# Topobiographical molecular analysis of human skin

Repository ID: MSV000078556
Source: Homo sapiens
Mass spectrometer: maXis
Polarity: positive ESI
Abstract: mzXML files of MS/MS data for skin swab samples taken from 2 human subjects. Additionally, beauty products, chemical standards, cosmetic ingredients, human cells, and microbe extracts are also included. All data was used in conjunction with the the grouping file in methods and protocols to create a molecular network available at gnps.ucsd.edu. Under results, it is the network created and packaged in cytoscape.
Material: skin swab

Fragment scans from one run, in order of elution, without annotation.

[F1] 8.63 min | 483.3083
<pre>
109.0667 Th / 2
141.1169 Th / 4
164.0735 Th / 2
167.1056 Th / 2
253.2059 Th / 2
283.2656 Th / 2
469.3524 Th / 2
469.3997 Th / 2
481.2685 Th / 3
483.3072 Th / 100
</pre>

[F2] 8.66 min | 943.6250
<pre>
283.2641 Th / 16
284.2636 Th / 19
285.2672 Th / 5
447.0089 Th / 6
454.7566 Th / 5
483.3070 Th / 100
484.3100 Th / 39
485.3129 Th / 7
940.7527 Th / 13
941.7625 Th / 6
</pre>

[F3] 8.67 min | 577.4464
<pre>
115.1111 Th / 18
173.1525 Th / 25
231.1928 Th / 23
327.7640 Th / 15
568.9335 Th / 97
569.4368 Th / 48
569.9354 Th / 18
571.4097 Th / 18
575.4226 Th / 18
577.4437 Th / 100
</pre>

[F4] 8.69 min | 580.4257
<pre>
117.0902 Th / 51
269.7167 Th / 28
568.9279 Th / 35
569.4362 Th / 61
571.4135 Th / 33
571.9084 Th / 28
577.4442 Th / 67
577.9449 Th / 91
578.4440 Th / 36
580.4260 Th / 100
</pre>

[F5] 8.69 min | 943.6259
<pre>
252.8771 Th / 7
283.2592 Th / 12
333.2054 Th / 7
343.2506 Th / 8
483.3086 Th / 100
484.3096 Th / 38
485.3181 Th / 9
939.9850 Th / 7
940.6589 Th / 9
940.7625 Th / 16
</pre>

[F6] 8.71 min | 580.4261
<pre>
115.1132 Th / 12
173.1534 Th / 25
568.9333 Th / 44
569.4363 Th / 49
571.4089 Th / 23
571.9083 Th / 16
577.4456 Th / 39
577.9426 Th / 57
578.4482 Th / 26
580.4245 Th / 100
</pre>

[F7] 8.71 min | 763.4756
<pre>
337.0966 Th / 8
365.1354 Th / 97
366.1341 Th / 17
421.3271 Th / 100
422.3343 Th / 39
423.3300 Th / 10
593.4939 Th / 9
760.5607 Th / 8
761.5181 Th / 9
761.5903 Th / 13
</pre>

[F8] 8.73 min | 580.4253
<pre>
115.1120 Th / 22
173.1523 Th / 37
568.9279 Th / 27
569.4296 Th / 26
569.9376 Th / 24
571.4164 Th / 17
577.4463 Th / 58
577.9455 Th / 67
578.4488 Th / 19
580.4268 Th / 100
</pre>

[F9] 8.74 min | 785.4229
<pre>
337.1055 Th / 59
338.1140 Th / 15
365.1355 Th / 30
366.1488 Th / 14
471.3069 Th / 100
472.3067 Th / 35
473.3149 Th / 12
781.5941 Th / 14
783.0670 Th / 20
783.5562 Th / 20
</pre>

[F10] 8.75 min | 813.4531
<pre>
269.2410 Th / 8
287.1816 Th / 8
320.2207 Th / 7
365.1346 Th / 100
366.1406 Th / 17
367.1403 Th / 10
471.3051 Th / 47
472.3126 Th / 15
501.3346 Th / 7
811.5256 Th / 7
</pre>

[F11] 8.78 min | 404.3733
<pre>
109.1062 Th / 4
163.1323 Th / 5
267.8950 Th / 3
269.2475 Th / 100
270.2489 Th / 25
271.2531 Th / 4
337.1019 Th / 3
365.1351 Th / 4
387.3441 Th / 13
388.3485 Th / 5
</pre>

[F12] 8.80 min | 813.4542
<pre>
365.1357 Th / 100
366.1414 Th / 25
367.1440 Th / 8
404.3043 Th / 3
471.3087 Th / 65
472.3116 Th / 27
473.3129 Th / 6
497.3410 Th / 4
577.3060 Th / 2
810.6018 Th / 2
</pre>

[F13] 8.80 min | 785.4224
<pre>
243.1730 Th / 6
272.1919 Th / 6
337.1035 Th / 53
338.1081 Th / 12
471.3079 Th / 100
472.3090 Th / 30
473.3177 Th / 8
474.3199 Th / 5
783.0708 Th / 9
783.5809 Th / 11
</pre>

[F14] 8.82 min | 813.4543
<pre>
163.0701 Th / 4
173.1276 Th / 3
365.1357 Th / 100
366.1388 Th / 26
471.3047 Th / 76
472.3115 Th / 19
473.3117 Th / 6
497.3194 Th / 3
809.7126 Th / 4
810.6659 Th / 3
</pre>

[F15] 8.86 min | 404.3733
<pre>
163.1324 Th / 6
208.2159 Th / 5
225.2208 Th / 5
226.2253 Th / 7
269.2470 Th / 100
270.2460 Th / 24
323.2772 Th / 6
365.1330 Th / 13
366.1324 Th / 14
388.3523 Th / 5
</pre>

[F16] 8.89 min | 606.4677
<pre>
115.1135 Th / 7
173.1539 Th / 15
231.1982 Th / 10
289.2397 Th / 7
327.7617 Th / 12
597.9515 Th / 33
598.4544 Th / 28
598.9582 Th / 12
600.4294 Th / 18
606.4678 Th / 100
</pre>

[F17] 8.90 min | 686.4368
<pre>
384.1424 Th / 7
385.1289 Th / 7
408.4011 Th / 6
439.2007 Th / 6
440.2079 Th / 7
441.2119 Th / 8
665.4597 Th / 9
683.5463 Th / 7
684.5115 Th / 6
686.4384 Th / 100
</pre>

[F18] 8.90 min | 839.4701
<pre>
172.1975 Th / 4
361.1805 Th / 5
365.1351 Th / 100
365.1822 Th / 6
366.1397 Th / 33
367.1422 Th / 6
497.3236 Th / 76
498.3233 Th / 30
499.3314 Th / 8
837.6952 Th / 6
</pre>

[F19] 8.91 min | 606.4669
<pre>
115.1115 Th / 16
173.1517 Th / 13
231.1936 Th / 5
233.1735 Th / 6
597.9512 Th / 33
598.4513 Th / 21
598.9551 Th / 10
604.4598 Th / 5
604.5414 Th / 5
606.4666 Th / 100
</pre>

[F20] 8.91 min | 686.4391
<pre>
329.0775 Th / 5
383.1325 Th / 5
384.1415 Th / 9
385.1472 Th / 6
441.2095 Th / 10
665.4555 Th / 8
666.4533 Th / 15
667.4596 Th / 7
684.4835 Th / 5
686.4363 Th / 100
</pre>

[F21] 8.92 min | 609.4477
<pre>
173.1543 Th / 23
301.2225 Th / 11
597.9508 Th / 22
598.4568 Th / 31
598.9554 Th / 10
599.4614 Th / 12
606.4677 Th / 77
606.9662 Th / 73
607.4727 Th / 46
609.4460 Th / 100
</pre>

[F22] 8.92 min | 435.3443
<pre>
141.1612 Th / 9
158.9641 Th / 9
177.0911 Th / 18
195.1225 Th / 10
209.1580 Th / 8
306.3371 Th / 8
309.2920 Th / 8
333.3142 Th / 9
417.3616 Th / 8
435.3422 Th / 100
</pre>

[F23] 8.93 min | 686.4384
<pre>
117.0926 Th / 3
147.1147 Th / 3
328.0841 Th / 3
384.1402 Th / 3
385.1435 Th / 2
596.8998 Th / 4
609.3957 Th / 4
665.4622 Th / 4
666.4571 Th / 9
686.4393 Th / 100
</pre>

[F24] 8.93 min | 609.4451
<pre>
173.1529 Th / 18
231.1930 Th / 12
269.7184 Th / 11
597.9536 Th / 11
598.4503 Th / 21
600.4268 Th / 19
606.4694 Th / 56
606.9651 Th / 75
607.4771 Th / 29
609.4471 Th / 100
</pre>

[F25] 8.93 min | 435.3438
<pre>
95.0866 Th / 4
105.0366 Th / 4
106.0375 Th / 5
135.0810 Th / 4
150.0230 Th / 4
178.0997 Th / 3
296.3377 Th / 4
297.2627 Th / 3
391.3381 Th / 7
435.3432 Th / 100
</pre>

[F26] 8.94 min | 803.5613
<pre>
112.0866 Th / 36
141.1133 Th / 100
383.1400 Th / 16
439.2074 Th / 13
440.2067 Th / 16
495.2607 Th / 37
496.2647 Th / 36
733.5029 Th / 32
734.5049 Th / 16
803.5585 Th / 71
</pre>

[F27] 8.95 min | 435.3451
<pre>
119.0733 Th / 6
144.1130 Th / 8
239.1340 Th / 6
282.2894 Th / 8
297.2592 Th / 7
313.1588 Th / 7
316.0991 Th / 7
417.2726 Th / 7
433.4420 Th / 7
435.3427 Th / 100
</pre>

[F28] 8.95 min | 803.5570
<pre>
112.0861 Th / 26
141.1133 Th / 100
142.1181 Th / 10
439.2039 Th / 18
495.2627 Th / 21
496.2649 Th / 8
552.3340 Th / 10
733.5001 Th / 15
765.3849 Th / 8
803.5572 Th / 34
</pre>

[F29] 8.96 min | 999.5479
<pre>
225.1808 Th / 5
335.1790 Th / 5
337.1057 Th / 100
338.1074 Th / 21
339.1133 Th / 5
427.2793 Th / 5
685.4367 Th / 21
686.4438 Th / 7
687.4388 Th / 5
783.0624 Th / 5
</pre>

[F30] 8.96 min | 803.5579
<pre>
112.0875 Th / 18
141.1137 Th / 100
142.1173 Th / 13
337.1055 Th / 10
338.1006 Th / 10
485.3239 Th / 13
495.2630 Th / 24
733.5021 Th / 12
734.5109 Th / 11
803.5561 Th / 30
</pre>

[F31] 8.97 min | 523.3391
<pre>
188.1053 Th / 10
236.2495 Th / 14
295.2919 Th / 9
401.3113 Th / 10
453.8288 Th / 10
485.3177 Th / 9
485.3571 Th / 9
509.4220 Th / 12
521.4371 Th / 13
523.3348 Th / 100
</pre>

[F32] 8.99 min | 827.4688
<pre>
190.1589 Th / 10
255.2326 Th / 15
283.1688 Th / 10
365.1366 Th / 100
366.1370 Th / 23
367.1317 Th / 14
423.3591 Th / 11
485.3199 Th / 75
486.3269 Th / 33
487.3340 Th / 15
</pre>

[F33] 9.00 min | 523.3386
<pre>
187.1464 Th / 5
211.1410 Th / 6
224.1168 Th / 5
254.2435 Th / 6
268.2632 Th / 8
269.8610 Th / 5
283.2757 Th / 5
416.6635 Th / 6
441.2960 Th / 7
523.3384 Th / 100
</pre>

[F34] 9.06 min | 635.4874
<pre>
173.1544 Th / 8
231.1909 Th / 11
269.7209 Th / 16
283.2597 Th / 23
504.3412 Th / 8
626.9716 Th / 22
627.4736 Th / 10
627.9848 Th / 10
632.5911 Th / 13
635.4904 Th / 100
</pre>

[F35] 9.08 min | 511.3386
<pre>
123.1147 Th / 14
131.0830 Th / 8
166.0844 Th / 7
191.1777 Th / 7
209.1179 Th / 7
233.1515 Th / 7
237.1918 Th / 12
509.3728 Th / 11
509.4597 Th / 10
511.3367 Th / 100
</pre>

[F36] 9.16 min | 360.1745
<pre>
74.8940 Th / 4
92.0612 Th / 3
105.0339 Th / 30
107.9691 Th / 3
148.9753 Th / 3
163.0757 Th / 100
164.0779 Th / 15
165.0814 Th / 3
263.2389 Th / 4
318.2277 Th / 3
</pre>

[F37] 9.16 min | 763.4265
<pre>
283.2607 Th / 23
365.1297 Th / 11
643.4753 Th / 20
644.4715 Th / 10
659.9413 Th / 10
661.5002 Th / 9
662.5030 Th / 9
761.4365 Th / 10
761.5649 Th / 11
763.4221 Th / 100
</pre>

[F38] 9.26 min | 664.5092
<pre>
117.0907 Th / 16
173.1539 Th / 19
233.1740 Th / 15
269.2462 Th / 28
270.2466 Th / 24
655.9965 Th / 17
656.5031 Th / 31
661.5038 Th / 14
662.5889 Th / 43
664.5079 Th / 100
</pre>

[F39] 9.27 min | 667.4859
<pre>
115.1094 Th / 26
173.1517 Th / 15
174.1547 Th / 11
175.1330 Th / 12
656.0023 Th / 19
656.4976 Th / 18
664.5063 Th / 100
665.0057 Th / 79
665.5118 Th / 41
667.4915 Th / 95
</pre>

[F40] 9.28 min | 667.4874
<pre>
115.1112 Th / 8
117.0913 Th / 18
173.1520 Th / 14
231.1959 Th / 7
655.9908 Th / 12
656.4947 Th / 9
664.5101 Th / 100
665.0122 Th / 51
665.5117 Th / 34
667.4911 Th / 55
</pre>

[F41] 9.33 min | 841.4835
<pre>
163.0768 Th / 7
337.1144 Th / 6
356.8401 Th / 5
357.7797 Th / 5
365.1364 Th / 100
366.1382 Th / 43
461.3362 Th / 5
499.3398 Th / 74
500.3419 Th / 37
501.3395 Th / 8
</pre>

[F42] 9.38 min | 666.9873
<pre>
115.1108 Th / 13
173.1530 Th / 17
231.1949 Th / 9
655.9890 Th / 10
656.5003 Th / 12
656.9992 Th / 8
663.5458 Th / 8
664.5092 Th / 100
665.0098 Th / 82
666.9854 Th / 84
</pre>

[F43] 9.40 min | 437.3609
<pre>
119.0908 Th / 4
125.0973 Th / 3
132.9886 Th / 3
195.1212 Th / 4
239.1506 Th / 4
299.2735 Th / 3
300.2876 Th / 3
391.3478 Th / 4
435.1856 Th / 3
437.3585 Th / 100
</pre>

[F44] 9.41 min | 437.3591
<pre>
133.0869 Th / 6
177.1089 Th / 10
214.9725 Th / 6
221.1385 Th / 7
239.1528 Th / 6
391.3648 Th / 6
396.3281 Th / 6
419.3514 Th / 6
423.3759 Th / 6
437.3586 Th / 100
</pre>

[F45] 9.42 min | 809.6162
<pre>
115.1118 Th / 17
173.1560 Th / 16
231.1956 Th / 17
233.1779 Th / 11
281.2433 Th / 28
283.2625 Th / 88
284.2682 Th / 15
365.1354 Th / 35
807.6710 Th / 16
809.6110 Th / 100
</pre>

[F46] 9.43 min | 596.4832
<pre>
125.0940 Th / 19
139.0830 Th / 10
139.1109 Th / 10
167.1089 Th / 10
183.0999 Th / 22
261.2071 Th / 10
277.1834 Th / 18
295.1899 Th / 100
296.1954 Th / 21
594.5130 Th / 14
</pre>

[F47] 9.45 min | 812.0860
<pre>
115.1103 Th / 16
117.0925 Th / 16
173.1577 Th / 23
175.1352 Th / 15
231.1973 Th / 14
283.2626 Th / 77
808.6871 Th / 25
809.6134 Th / 100
810.1123 Th / 72
812.0853 Th / 90
</pre>

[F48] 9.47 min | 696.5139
<pre>
173.1534 Th / 32
205.2314 Th / 10
255.2344 Th / 16
283.2590 Th / 14
685.0193 Th / 13
685.5226 Th / 13
693.5285 Th / 96
694.0326 Th / 100
694.5340 Th / 53
696.5144 Th / 68
</pre>

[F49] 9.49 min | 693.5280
<pre>
115.1120 Th / 12
173.1509 Th / 14
231.1903 Th / 6
255.2328 Th / 27
623.4055 Th / 6
685.0198 Th / 12
686.0318 Th / 8
688.0040 Th / 7
690.5234 Th / 6
693.5289 Th / 100
</pre>

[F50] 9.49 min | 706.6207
<pre>
255.2292 Th / 18
256.2329 Th / 14
283.2610 Th / 46
284.2680 Th / 13
365.1354 Th / 100
366.1389 Th / 22
367.1378 Th / 12
504.3904 Th / 14
704.6046 Th / 13
706.6194 Th / 57
</pre>

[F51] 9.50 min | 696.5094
<pre>
115.1133 Th / 6
117.0911 Th / 8
173.1519 Th / 17
685.0222 Th / 7
685.5191 Th / 9
687.4916 Th / 8
693.5278 Th / 100
694.0298 Th / 64
694.5339 Th / 41
696.5077 Th / 74
</pre>

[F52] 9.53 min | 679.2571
<pre>
283.2659 Th / 15
327.0817 Th / 18
335.9189 Th / 10
337.1040 Th / 41
338.1023 Th / 10
365.1337 Th / 100
366.1418 Th / 16
663.4525 Th / 17
676.5193 Th / 12
677.5153 Th / 14
</pre>

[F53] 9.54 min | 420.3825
<pre>
100.1132 Th / 4
149.0253 Th / 6
163.0743 Th / 7
171.1355 Th / 4
184.9930 Th / 5
195.1230 Th / 7
264.2655 Th / 7
390.3754 Th / 29
391.3727 Th / 14
420.3818 Th / 100
</pre>

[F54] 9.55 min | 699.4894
<pre>
115.1127 Th / 8
173.1514 Th / 4
309.2795 Th / 8
371.2494 Th / 4
602.4416 Th / 3
696.0087 Th / 50
696.5062 Th / 100
697.0083 Th / 28
697.5121 Th / 16
699.4905 Th / 17
</pre>

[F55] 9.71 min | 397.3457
<pre>
93.0656 Th / 9
95.0499 Th / 10
95.0887 Th / 7
107.9649 Th / 15
135.0951 Th / 9
141.1152 Th / 9
142.1175 Th / 8
145.0433 Th / 10
145.1175 Th / 8
397.3472 Th / 100
</pre>

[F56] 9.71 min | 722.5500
<pre>
281.2511 Th / 14
283.2639 Th / 89
284.2664 Th / 16
714.5764 Th / 14
718.6128 Th / 17
719.5549 Th / 11
719.6290 Th / 19
720.4886 Th / 14
720.6419 Th / 25
722.5527 Th / 100
</pre>

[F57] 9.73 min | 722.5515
<pre>
115.1101 Th / 7
173.1548 Th / 9
283.2621 Th / 32
284.2628 Th / 14
371.2372 Th / 7
714.0333 Th / 10
714.5439 Th / 7
719.6200 Th / 12
720.6298 Th / 20
722.5512 Th / 100
</pre>

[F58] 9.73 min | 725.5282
<pre>
117.0907 Th / 12
173.1543 Th / 22
283.2639 Th / 9
714.0385 Th / 14
715.0444 Th / 12
722.0177 Th / 8
722.5511 Th / 100
723.0519 Th / 81
723.5576 Th / 39
725.5289 Th / 48
</pre>

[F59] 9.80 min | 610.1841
<pre>
266.9955 Th / 26
281.0509 Th / 29
285.0067 Th / 20
299.0606 Th / 28
355.0683 Th / 100
356.0681 Th / 55
357.0696 Th / 27
371.1002 Th / 22
373.0804 Th / 20
610.1808 Th / 84
</pre>

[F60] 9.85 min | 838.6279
<pre>
117.0936 Th / 19
218.9176 Th / 14
233.1729 Th / 12
309.2782 Th / 13
337.1009 Th / 15
527.3536 Th / 15
699.4921 Th / 12
830.0941 Th / 13
835.7374 Th / 14
838.6364 Th / 100
</pre>

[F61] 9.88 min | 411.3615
<pre>
91.0585 Th / 6
94.0677 Th / 5
123.9440 Th / 6
145.0960 Th / 6
156.0938 Th / 6
195.1324 Th / 6
242.9346 Th / 6
259.9171 Th / 6
261.1045 Th / 6
411.3611 Th / 100
</pre>

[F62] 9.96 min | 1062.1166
<pre>
112.0847 Th / 12
113.0840 Th / 5
114.1012 Th / 5
141.1132 Th / 100
141.1400 Th / 9
142.1192 Th / 13
648.3105 Th / 5
686.2131 Th / 5
695.3116 Th / 5
940.6744 Th / 5
</pre>
